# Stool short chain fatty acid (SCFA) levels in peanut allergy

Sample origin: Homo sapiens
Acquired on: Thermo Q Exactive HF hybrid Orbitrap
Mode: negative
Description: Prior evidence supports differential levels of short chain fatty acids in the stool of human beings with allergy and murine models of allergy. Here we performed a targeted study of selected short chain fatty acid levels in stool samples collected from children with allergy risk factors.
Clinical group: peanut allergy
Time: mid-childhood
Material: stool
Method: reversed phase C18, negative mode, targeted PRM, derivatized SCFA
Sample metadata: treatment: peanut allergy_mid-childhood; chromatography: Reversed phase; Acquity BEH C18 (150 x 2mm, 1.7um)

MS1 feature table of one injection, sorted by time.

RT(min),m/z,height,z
9.29,277.8769,1.7e4,-
9.29,305.0072,1.6e4,-
9.29,172.9406,2.0e4,-
9.29,198.9998,1.0e4,-
9.30,152.9246,3.4e4,-
9.30,262.9923,2.7e4,-
9.30,262.9119,2.6e4,-
9.30,269.0020,2.2e4,-
9.30,212.9952,1.5e4,-
9.30,258.9161,1.5e4,-
9.30,285.0369,1.3e4,-
9.30,352.9882,1.2e4,-
9.30,163.9406,1.1e4,-
9.30,273.9186,1.1e4,-
9.30,159.9811,9.3e3,-
9.30,180.8125,7.8e3,-
9.30,223.0975,3.8e4,-
9.30,289.0320,2.5e4,-
9.30,178.9771,1.7e4,-
9.30,304.0918,1.7e4,-
9.30,263.0120,1.7e4,-
9.30,180.9229,1.6e4,-
9.30,229.0101,1.2e4,-
9.30,443.8660,1.1e4,-
9.30,188.8871,1.1e4,-
9.30,309.0145,8.8e3,-
9.31,201.9057,1.3e4,-
9.31,334.0029,1.3e4,-
9.31,174.9257,1.1e4,-
9.31,254.7493,1.1e4,-
9.31,241.8825,2.0e4,-
9.31,195.8104,1.8e4,-
9.31,354.0403,1.6e4,-
9.31,237.9246,1.4e4,-
9.31,361.8727,1.3e4,-
9.31,392.1834,1.2e4,-
9.31,230.9888,1.2e4,-
9.31,236.7589,1.1e4,-
9.32,282.9538,1.4e4,-
9.32,164.9280,1.4e4,-
9.32,283.0576,1.2e4,-
9.32,261.0167,1.1e4,-
9.32,346.9975,1.0e4,-
9.32,296.8905,9.6e3,-
9.32,262.8514,9.6e3,-
9.32,160.9347,1.7e4,-
9.32,287.0164,1.5e4,-
9.32,236.9791,9.4e3,-
9.32,447.0281,8.2e3,-
9.32,335.0539,6.7e3,-
9.33,252.9905,2.3e4,-
9.33,235.8622,2.1e4,-
9.33,308.1256,9.5e3,-
9.33,163.8966,3.5e4,-
9.33,199.8991,1.5e4,-
9.33,396.8915,9.9e3,-
9.33,159.8931,9.0e3,-
9.33,261.0002,8.6e3,-
9.33,333.9384,7.6e3,-
9.33,257.8192,3.5e4,-
9.33,245.2307,3.4e4,-
9.33,265.8511,2.7e4,-
9.33,439.8889,1.4e4,-
9.33,174.9968,1.2e4,-
9.33,325.8624,1.1e4,-
9.33,362.8760,1.0e4,-
9.33,174.9146,9.2e3,-
9.33,403.0021,8.0e3,-
9.33,263.0152,7.2e3,-
9.34,326.1880,2.3e4,-
9.34,342.0078,1.3e4,-
9.34,241.8921,1.3e4,-
9.34,315.8335,1.0e4,-
9.34,345.0182,9.6e3,-
9.34,156.8941,8.8e3,-
9.34,267.9090,8.6e3,-
9.34,267.8482,1.8e4,-
9.34,153.9324,1.5e4,-
9.34,313.1648,8.7e3,-
9.34,324.1760,8.4e3,-
9.34,203.8440,7.3e3,-
9.35,219.9498,9.1e3,-
9.35,217.8653,3.8e4,-
9.35,171.8300,2.2e4,-
9.35,235.9897,2.0e4,-
9.35,376.9857,1.6e4,-
9.35,259.8164,1.1e4,-
9.35,257.0019,8.2e3,-
9.35,329.0433,8.2e3,-
9.35,249.0191,6.9e3,-
9.36,306.9824,1.4e4,-
9.36,232.9318,1.1e4,-
9.36,186.9983,7.2e3,-
9.36,153.8678,7.0e3,-
9.36,207.1024,2.2e4,-
9.36,321.1571,2.1e4,-
9.36,265.9108,1.5e4,-
9.36,165.0185,1.3e4,-
9.36,402.1867,9.2e3,-
9.37,286.9084,1.5e4,-
9.37,265.8901,9.7e3,-
9.37,441.0207,7.8e3,-
9.37,349.9378,2.0e4,-
9.37,247.9237,7.7e3,-
9.37,433.8718,7.4e3,-
9.37,286.9763,6.3e3,-
9.38,329.0071,1.1e4,-
9.38,287.9058,9.4e3,-
9.38,426.9628,1.2e4,-
9.38,375.8783,9.2e3,-
9.38,256.8464,8.4e3,-
9.38,435.0441,8.2e3,-
9.38,466.9526,2.6e4,-
9.38,476.0026,1.6e4,-
9.38,335.0539,1.5e4,-
9.38,164.9280,1.3e4,-
9.38,477.0111,1.1e4,-
9.38,468.9502,9.5e3,-
9.38,277.0111,8.3e3,-
9.38,269.0220,7.0e3,-
9.39,332.0772,3.7e4,-
9.39,445.0731,3.2e4,-
9.39,449.0160,3.1e4,-
9.39,464.9552,2.5e4,-
9.39,420.8417,1.5e4,-
9.39,428.9605,9.6e3,-
9.39,347.0135,8.3e3,-
9.39,437.0243,6.9e3,-
9.39,334.1412,1.4e4,-
9.39,245.0046,9.6e3,-
9.39,428.9786,8.6e3,-
9.39,216.9370,7.5e3,-
9.40,255.8222,3.0e4,-
9.40,172.8296,7.1e3,-
9.40,171.8312,3.7e4,-
9.40,214.9937,9.4e3,-
9.40,395.0150,9.3e3,-
9.40,322.8872,8.0e3,-
9.41,253.9551,1.7e4,-
9.41,219.0084,8.7e3,-
9.41,308.9165,8.0e3,-
9.41,256.8465,6.7e3,-
9.41,209.8335,3.3e4,-
9.41,199.8046,1.1e4,-
9.41,417.0174,8.0e3,-
9.41,254.9863,7.5e3,-
9.41,310.0017,7.3e3,-
9.42,171.8313,3.7e4,-
9.42,197.8075,2.3e4,-
9.42,170.8325,1.4e4,-
9.42,176.9515,8.0e3,-
9.42,304.9176,7.2e3,-
9.42,322.9775,1.0e4,-
9.42,199.0003,9.6e3,-
9.43,275.8799,3.1e4,-
9.43,299.0326,8.9e3,-
9.43,463.0781,2.6e4,-
9.43,173.8285,1.6e4,-
9.43,383.0352,8.0e3,-
9.44,297.1531,3.0e4,-
9.44,490.0971,1.8e4,-
9.44,168.8356,8.3e3,-
9.44,406.9970,8.1e3,-
9.44,356.0235,8.1e3,-
9.44,465.0749,8.0e3,-
9.44,203.8440,8.0e3,-
9.44,243.9470,7.4e3,-
9.44,459.1277,3.0e4,-
9.44,234.7615,3.0e4,-
9.44,495.0888,2.1e4,-
9.44,353.0444,1.3e4,-
9.44,267.0100,1.3e4,-
9.45,374.9069,1.6e4,-
9.45,317.0228,1.5e4,-
9.45,308.1379,1.2e4,-
9.45,302.8992,8.3e3,-
9.45,299.9193,1.5e4,-
9.45,380.9995,1.3e4,-
9.45,236.9991,1.1e4,-
9.46,399.0267,1.4e4,-
9.46,395.0351,1.4e4,-
9.46,329.0070,1.3e4,-
9.46,320.8911,1.3e4,-
9.46,199.0020,1.1e4,-
9.46,330.8995,8.9e3,-
9.46,252.9035,3.2e4,-
9.46,401.0420,1.6e4,-
9.46,162.8926,1.6e4,-
9.46,393.0198,1.3e4,-
9.47,304.9867,3.7e4,-
9.47,196.9214,1.9e4,-
9.48,385.0107,2.9e4,-
9.48,212.9789,2.7e4,-
9.50,152.0456,4.0e4,-
9.50,449.1351,3.8e4,-
9.50,341.0168,3.8e4,-
9.50,365.0242,3.7e4,-
9.50,495.1572,3.4e4,-
9.50,452.9233,2.8e4,-
9.51,399.1380,2.9e4,-
